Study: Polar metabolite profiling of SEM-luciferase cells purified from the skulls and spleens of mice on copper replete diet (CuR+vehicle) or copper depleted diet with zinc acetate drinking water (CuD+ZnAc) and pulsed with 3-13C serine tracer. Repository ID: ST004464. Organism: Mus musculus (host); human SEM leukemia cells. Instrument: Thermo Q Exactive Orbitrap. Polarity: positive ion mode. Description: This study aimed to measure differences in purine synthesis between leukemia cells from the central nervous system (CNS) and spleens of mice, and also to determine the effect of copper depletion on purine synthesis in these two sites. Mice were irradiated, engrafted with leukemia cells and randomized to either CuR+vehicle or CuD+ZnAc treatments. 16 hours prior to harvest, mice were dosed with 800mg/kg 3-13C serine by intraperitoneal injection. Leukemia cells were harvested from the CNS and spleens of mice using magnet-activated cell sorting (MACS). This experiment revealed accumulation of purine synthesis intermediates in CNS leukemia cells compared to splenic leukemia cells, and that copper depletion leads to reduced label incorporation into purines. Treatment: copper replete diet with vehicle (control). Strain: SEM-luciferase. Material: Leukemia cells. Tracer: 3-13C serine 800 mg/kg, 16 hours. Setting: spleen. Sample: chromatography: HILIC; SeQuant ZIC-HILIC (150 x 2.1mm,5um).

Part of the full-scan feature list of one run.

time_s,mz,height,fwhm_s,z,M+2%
114,473.980,3.1e6,20,1,12
114,870.967,2.2e6,18,-,-
114,766.505,1.5e6,33,-,-
114,747.576,1.2e6,23,-,-
114,792.522,1.1e6,26,-,-
114,813.651,9.5e5,23,1,-
114,757.525,8.2e5,22,-,-
114,420.309,8.2e5,35,-,-
114,646.366,7.3e5,18,1,-
114,502.010,7.3e5,21,-,-
114,690.393,6.4e5,21,1,-
114,462.940,6.1e5,17,-,-
114,781.524,6.0e5,22,-,-
114,872.966,5.8e5,16,-,-
117,892.950,1.1e6,18,-,-
117,470.267,5.7e5,15,-,-
118,394.268,3.6e6,21,1,-
118,477.351,1.4e6,21,1,-
118,239.123,1.4e6,24,-,-
118,359.188,1.3e6,21,-,-
118,871.970,9.5e5,18,-,-
118,312.314,9.2e5,24,-,-
118,440.333,8.3e5,20,-,-
118,505.381,7.4e5,20,-,-
119,112.086,2.1e6,5,-,-
119,423.252,6.0e5,17,2,-
120,401.240,8.7e5,17,-,-
120,396.310,7.1e5,20,-,-
120,336.297,6.2e5,20,-,-
120,514.289,6.2e5,20,-,-
121,358.184,5.4e6,18,-,-
121,608.350,3.9e6,17,1,9
121,149.059,3.2e6,21,1,-
121,652.377,2.9e6,17,1,-
121,648.346,2.5e6,17,1,-
121,264.071,2.5e6,16,1,37
121,289.239,2.4e6,16,-,-
121,696.404,1.6e6,18,-,-
121,524.338,1.3e6,20,1,-
121,400.320,1.2e6,22,-,-
